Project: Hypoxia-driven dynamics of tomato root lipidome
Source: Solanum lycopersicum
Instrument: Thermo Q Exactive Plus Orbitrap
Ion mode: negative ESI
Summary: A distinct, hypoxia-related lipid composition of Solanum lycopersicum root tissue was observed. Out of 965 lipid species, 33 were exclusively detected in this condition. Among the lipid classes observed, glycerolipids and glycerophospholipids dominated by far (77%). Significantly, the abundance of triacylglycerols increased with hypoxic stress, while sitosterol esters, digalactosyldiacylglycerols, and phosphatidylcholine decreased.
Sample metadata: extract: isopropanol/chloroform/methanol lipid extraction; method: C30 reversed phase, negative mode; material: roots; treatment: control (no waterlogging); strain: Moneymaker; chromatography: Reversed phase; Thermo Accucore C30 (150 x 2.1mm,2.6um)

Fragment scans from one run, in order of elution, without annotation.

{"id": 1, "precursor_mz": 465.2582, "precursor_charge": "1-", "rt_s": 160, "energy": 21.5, "mz": [163.0325, 465.2623], "intensity": [100, 2]}

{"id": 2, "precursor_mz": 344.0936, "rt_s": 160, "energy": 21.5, "mz": [81.1014, 99.9243, 100.9323, 115.9191, 116.9271, 144.9226, 149.9356, 163.0320, 193.9260, 209.8680, 220.7899, 224.0367, 299.0957, 310.0918], "intensity": [3, 67, 20, 45, 8, 39, 16, 5, 9, 6, 4, 4, 100, 4]}

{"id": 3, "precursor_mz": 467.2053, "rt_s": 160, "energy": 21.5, "mz": [163.0325, 164.0364, 165.0281, 353.2123], "intensity": [100, 3, 8, 6]}

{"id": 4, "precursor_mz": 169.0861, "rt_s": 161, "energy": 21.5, "mz": [71.0487, 97.0646, 106.9994, 125.0594, 125.0960, 169.0860], "intensity": [8, 5, 4, 10, 100, 44]}

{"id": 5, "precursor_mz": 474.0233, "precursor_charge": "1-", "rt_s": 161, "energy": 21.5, "mz": [134.0057, 165.9781, 474.0232], "intensity": [2, 100, 42]}

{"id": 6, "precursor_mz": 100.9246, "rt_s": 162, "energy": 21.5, "mz": [99.9244, 100.8972, 100.9030, 100.9246, 100.9322, 100.9629], "intensity": [37, 1, 1, 40, 100, 1]}

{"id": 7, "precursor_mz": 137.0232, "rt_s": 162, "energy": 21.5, "mz": [93.0331, 137.0233], "intensity": [100, 96]}

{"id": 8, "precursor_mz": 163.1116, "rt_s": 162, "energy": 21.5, "mz": [68.9473, 84.0055, 115.9192, 116.9270, 118.9230, 118.9913, 119.0489, 119.9058, 120.0437, 134.8931, 142.9235, 163.1121], "intensity": [15, 13, 41, 99, 85, 43, 100, 38, 19, 47, 21, 25]}

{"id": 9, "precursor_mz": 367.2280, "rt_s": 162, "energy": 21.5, "mz": [163.0326, 191.1068, 221.9630, 367.2279], "intensity": [40, 2, 1, 100]}

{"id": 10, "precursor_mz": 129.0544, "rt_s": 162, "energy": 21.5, "mz": [68.0198, 84.9835, 85.0276, 99.9242, 101.0231, 101.9031, 129.0543], "intensity": [23, 29, 62, 100, 38, 26, 58]}

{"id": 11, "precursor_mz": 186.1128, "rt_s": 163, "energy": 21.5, "mz": [68.0838, 119.0185, 125.0959, 127.8883, 142.0947, 142.8968, 152.9539, 158.8923, 169.0860, 186.1127], "intensity": [2, 3, 56, 3, 5, 5, 3, 9, 4, 100]}

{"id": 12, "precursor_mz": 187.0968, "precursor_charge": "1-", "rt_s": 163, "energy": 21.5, "mz": [59.0121, 99.9243, 100.9318, 113.9247, 115.9193, 125.0959, 126.0994, 142.8970, 143.0694, 143.8973, 158.8923, 159.8930, 169.0861, 187.0969], "intensity": [2, 3, 2, 4, 3, 44, 3, 2, 2, 3, 5, 4, 3, 100]}

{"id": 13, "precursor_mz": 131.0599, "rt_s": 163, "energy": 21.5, "mz": [85.0647, 87.0435, 99.9243, 113.0236, 113.9249, 131.0603], "intensity": [7, 13, 15, 2, 45, 100]}

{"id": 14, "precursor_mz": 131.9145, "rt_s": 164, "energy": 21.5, "mz": [99.9243, 100.9320, 115.9194], "intensity": [9, 6, 100]}

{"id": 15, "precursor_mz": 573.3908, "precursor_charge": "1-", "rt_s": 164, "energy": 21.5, "mz": [57.0423, 112.9843, 158.9741, 163.0326, 165.0293, 222.0937, 242.0798, 288.2602, 288.2926, 392.0737, 419.1143, 502.1667, 513.3693, 538.9303], "intensity": [5, 3, 3, 12, 2, 2, 4, 4, 85, 2, 2, 2, 100, 2]}

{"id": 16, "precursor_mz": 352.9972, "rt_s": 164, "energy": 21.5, "mz": [163.1137, 177.0904], "intensity": [84, 100]}

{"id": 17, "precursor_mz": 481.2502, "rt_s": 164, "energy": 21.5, "mz": [63.0686, 112.9839, 146.0481, 163.0325, 224.0690, 224.9288, 225.0720, 240.2060, 245.7865, 255.2330, 256.2363, 382.0802, 402.3033, 481.2498], "intensity": [1, 3, 3, 11, 5, 2, 3, 1, 2, 28, 68, 2, 2, 100]}

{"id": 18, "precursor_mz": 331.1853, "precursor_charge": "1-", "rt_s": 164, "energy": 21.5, "mz": [55.9275, 113.0958, 147.0553, 162.0244, 163.0325, 163.0526, 173.1414, 240.8254, 269.2020, 303.1901, 331.1849], "intensity": [1, 1, 6, 5, 47, 1, 1, 2, 2, 26, 100]}

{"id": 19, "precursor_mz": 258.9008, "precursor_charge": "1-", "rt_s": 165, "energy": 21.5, "mz": [69.9253, 99.9241, 112.9842, 145.0188, 200.8582], "intensity": [10, 5, 2, 1, 100]}

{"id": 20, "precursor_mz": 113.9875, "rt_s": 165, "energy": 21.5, "mz": [68.9942, 69.9976, 97.9299, 113.9876], "intensity": [100, 82, 38, 20]}

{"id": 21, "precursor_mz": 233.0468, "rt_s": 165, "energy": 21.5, "mz": [57.0331, 59.0360, 81.9344, 83.0486, 97.0643, 159.0649, 163.0329, 169.0840, 205.0424, 233.0469], "intensity": [2, 2, 2, 4, 2, 3, 3, 2, 2, 100]}

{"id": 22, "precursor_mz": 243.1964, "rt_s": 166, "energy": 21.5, "mz": [59.0123, 69.9101, 69.9144, 100.9838, 174.9558, 199.8512, 215.8450, 243.1967], "intensity": [4, 13, 19, 3, 4, 5, 3, 100]}

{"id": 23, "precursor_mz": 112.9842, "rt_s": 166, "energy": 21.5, "mz": [68.9943, 69.5736, 112.9842], "intensity": [100, 3, 10]}

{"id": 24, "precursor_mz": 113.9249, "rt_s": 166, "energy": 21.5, "mz": [54.9299, 57.0232, 57.0539, 64.0459, 68.9943, 69.9976, 97.9298, 113.9249], "intensity": [1, 1, 1, 1, 23, 22, 11, 100]}

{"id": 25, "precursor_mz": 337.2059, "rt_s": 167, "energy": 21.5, "mz": [69.4529, 246.8246], "intensity": [100, 28]}

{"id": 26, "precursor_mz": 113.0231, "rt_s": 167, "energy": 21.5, "mz": [68.9942], "intensity": [100]}

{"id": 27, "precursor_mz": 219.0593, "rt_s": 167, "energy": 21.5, "mz": [85.0282, 99.0075, 111.0073, 129.0179, 142.8970, 157.8848, 158.8935, 159.8925, 162.0245, 163.0325, 177.0489, 186.8870, 187.8875, 219.0594], "intensity": [5, 17, 7, 22, 4, 5, 5, 9, 15, 15, 5, 13, 7, 100]}

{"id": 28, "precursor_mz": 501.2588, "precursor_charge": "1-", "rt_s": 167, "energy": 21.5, "mz": [131.0603, 147.0552, 163.0325, 337.0593, 353.2134, 501.2633], "intensity": [2, 10, 100, 2, 1, 3]}

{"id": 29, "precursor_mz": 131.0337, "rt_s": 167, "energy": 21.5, "mz": [51.0200, 59.0123, 85.0645, 87.0437, 98.9376, 99.9243, 113.9249, 131.0337], "intensity": [4, 6, 32, 45, 10, 43, 100, 18]}

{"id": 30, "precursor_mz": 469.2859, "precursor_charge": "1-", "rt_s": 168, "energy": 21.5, "mz": [131.0602, 163.0326, 337.2174, 469.2863], "intensity": [100, 3, 38, 12]}

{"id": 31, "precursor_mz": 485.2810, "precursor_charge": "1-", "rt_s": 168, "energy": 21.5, "mz": [112.9842, 147.0552, 288.2924, 337.2175, 485.2806], "intensity": [4, 100, 3, 86, 14]}

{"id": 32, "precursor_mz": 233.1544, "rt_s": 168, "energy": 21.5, "mz": [56.9764, 83.0486, 97.0644, 129.0185, 143.1888, 145.0117, 163.0325, 188.9422, 195.9465, 205.0442, 233.1543], "intensity": [1, 2, 1, 1, 1, 1, 1, 1, 1, 1, 100]}

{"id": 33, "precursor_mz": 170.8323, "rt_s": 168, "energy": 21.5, "mz": [58.0505, 73.9288, 109.0644, 115.9194, 127.0753, 127.1116, 153.0546, 170.8323], "intensity": [4, 4, 6, 5, 52, 10, 6, 100]}

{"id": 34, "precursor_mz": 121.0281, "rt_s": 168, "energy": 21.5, "mz": [94.0282, 121.0282], "intensity": [3, 100]}

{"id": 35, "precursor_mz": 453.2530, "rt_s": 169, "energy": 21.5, "mz": [55.0841, 163.0328, 165.9772, 196.0372, 197.0412, 255.2328, 256.2362, 373.3105, 380.2054, 453.2475], "intensity": [1, 3, 1, 4, 1, 19, 43, 1, 1, 100]}

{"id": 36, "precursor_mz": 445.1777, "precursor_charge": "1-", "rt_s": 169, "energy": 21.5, "mz": [68.9941, 89.0811, 112.9843, 163.0330, 216.2180], "intensity": [10, 2, 100, 4, 2]}

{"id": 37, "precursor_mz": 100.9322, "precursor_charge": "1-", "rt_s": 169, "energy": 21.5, "mz": [99.9243, 100.9246, 100.9322, 100.9650], "intensity": [32, 32, 100, 1]}

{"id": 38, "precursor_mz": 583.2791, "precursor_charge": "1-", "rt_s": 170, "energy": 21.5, "mz": [68.9942, 89.9326, 112.9842, 131.0602, 163.0325, 248.7296, 289.1744, 337.2173, 469.2851], "intensity": [13, 3, 100, 98, 9, 3, 4, 41, 65]}

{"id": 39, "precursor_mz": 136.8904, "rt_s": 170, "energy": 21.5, "mz": [93.0331, 124.8706, 125.8638, 136.8905], "intensity": [42, 2, 2, 100]}

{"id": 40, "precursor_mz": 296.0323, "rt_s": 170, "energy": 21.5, "mz": [171.1018, 195.1384, 277.2166, 278.2207, 296.0322], "intensity": [3, 4, 9, 4, 100]}

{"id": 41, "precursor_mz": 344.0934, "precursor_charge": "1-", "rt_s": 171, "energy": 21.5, "mz": [70.9617, 70.9659, 99.9243, 100.0388, 100.9321, 115.9192, 116.9271, 144.9223, 149.9353, 163.0319, 193.9254, 209.8676, 299.0956, 326.2203], "intensity": [8, 5, 53, 5, 13, 38, 5, 47, 7, 4, 5, 4, 100, 3]}

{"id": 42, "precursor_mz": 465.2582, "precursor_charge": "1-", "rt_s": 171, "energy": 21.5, "mz": [162.0244, 163.0325, 165.9778], "intensity": [1, 100, 3]}

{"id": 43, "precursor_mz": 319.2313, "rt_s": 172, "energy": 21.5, "mz": [66.0087, 221.0541, 275.7857, 291.1709, 319.2309], "intensity": [1, 1, 1, 1, 100]}

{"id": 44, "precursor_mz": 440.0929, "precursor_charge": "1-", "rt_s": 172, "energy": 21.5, "mz": [57.9744, 99.9244, 150.0004, 163.0325, 165.9780, 222.1898, 271.0909, 273.1063, 276.0522, 296.0321, 305.0786, 334.1656, 395.1508, 440.0924], "intensity": [1, 2, 5, 66, 100, 1, 2, 3, 2, 26, 3, 2, 1, 3]}

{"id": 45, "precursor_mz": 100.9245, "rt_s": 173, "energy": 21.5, "mz": [99.9244, 100.9015, 100.9246, 100.9321, 100.9662], "intensity": [32, 1, 30, 100, 1]}

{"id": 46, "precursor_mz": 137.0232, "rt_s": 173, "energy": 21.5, "mz": [83.0054, 83.9107, 93.0331, 137.0232], "intensity": [4, 4, 100, 96]}

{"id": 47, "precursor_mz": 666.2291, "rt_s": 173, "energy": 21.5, "mz": [57.9744, 74.0048, 74.0086, 150.0006, 158.9750, 163.0324, 165.9780, 328.0044], "intensity": [1, 1, 3, 1, 1, 5, 100, 94]}

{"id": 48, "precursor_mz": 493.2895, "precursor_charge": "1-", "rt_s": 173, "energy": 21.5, "mz": [163.0325, 164.0361, 165.0284, 165.9780, 326.9959, 330.9506, 493.2920], "intensity": [100, 1, 1, 9, 3, 4, 10]}

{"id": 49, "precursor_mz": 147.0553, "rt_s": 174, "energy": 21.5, "mz": [64.0907, 87.9127, 90.9221, 90.9321, 91.9301, 93.9456, 100.9246, 100.9323, 102.9309, 115.9191, 117.9175, 117.9243, 119.9247, 147.0553], "intensity": [10, 10, 32, 94, 61, 48, 23, 21, 51, 31, 100, 13, 17, 66]}

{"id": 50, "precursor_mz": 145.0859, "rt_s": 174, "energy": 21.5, "mz": [77.9030, 83.0486, 99.0798, 99.9243, 100.9322, 101.0592, 101.9324, 102.8544, 115.9194, 116.9193, 116.9272, 145.0858], "intensity": [1, 2, 1, 7, 76, 2, 8, 1, 100, 11, 5, 2]}

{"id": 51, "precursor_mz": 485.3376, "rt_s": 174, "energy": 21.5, "mz": [112.9843, 147.0553, 288.2928, 337.2175, 485.3406], "intensity": [2, 100, 7, 82, 2]}

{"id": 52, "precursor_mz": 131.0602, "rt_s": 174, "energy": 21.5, "mz": [74.0905, 79.0532, 79.9650, 85.0645, 87.0438, 99.9244, 113.9250, 131.0603], "intensity": [1, 1, 1, 4, 10, 12, 33, 100]}

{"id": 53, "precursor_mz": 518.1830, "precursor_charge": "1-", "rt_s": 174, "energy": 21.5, "mz": [150.0009, 163.0324, 164.0356, 165.9781, 179.0280, 279.2340, 293.2479, 351.1967], "intensity": [11, 7, 2, 100, 2, 1, 3, 27]}

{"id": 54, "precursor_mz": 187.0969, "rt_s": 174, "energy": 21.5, "mz": [59.0124, 99.9244, 100.9320, 113.9248, 115.9197, 116.9276, 125.0959, 126.0994, 142.8974, 143.8976, 158.8919, 159.8926, 169.0859, 187.0968], "intensity": [1, 4, 2, 4, 2, 2, 42, 3, 3, 6, 7, 9, 1, 100]}

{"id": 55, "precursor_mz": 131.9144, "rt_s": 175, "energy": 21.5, "mz": [70.0496, 99.9243, 100.9321, 115.9193], "intensity": [6, 7, 6, 100]}

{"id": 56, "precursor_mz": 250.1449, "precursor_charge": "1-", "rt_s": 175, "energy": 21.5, "mz": [57.9740, 103.9189, 112.9843, 129.0178, 162.0250, 205.9861, 250.1447], "intensity": [3, 2, 2, 2, 2, 1, 100]}

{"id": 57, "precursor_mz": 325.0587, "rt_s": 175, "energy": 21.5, "mz": [73.9337, 118.1123, 162.0248, 163.0325, 163.1107, 209.7649, 307.2254, 325.0590], "intensity": [2, 2, 27, 15, 2, 2, 5, 100]}

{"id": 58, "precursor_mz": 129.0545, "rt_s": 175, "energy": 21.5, "mz": [84.9836, 85.0281, 97.9298, 99.9245, 118.9544, 129.0542], "intensity": [24, 66, 23, 100, 19, 38]}

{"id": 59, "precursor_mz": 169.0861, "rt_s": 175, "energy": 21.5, "mz": [71.0486, 122.0521, 125.0594, 125.0958, 141.9555, 169.0861], "intensity": [5, 3, 10, 100, 3, 43]}

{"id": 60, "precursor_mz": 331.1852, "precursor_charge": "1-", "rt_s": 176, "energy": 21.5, "mz": [69.9903, 147.0553, 159.0557, 162.0245, 163.0325, 269.2027, 303.1902, 331.1852], "intensity": [2, 7, 1, 6, 47, 2, 27, 100]}
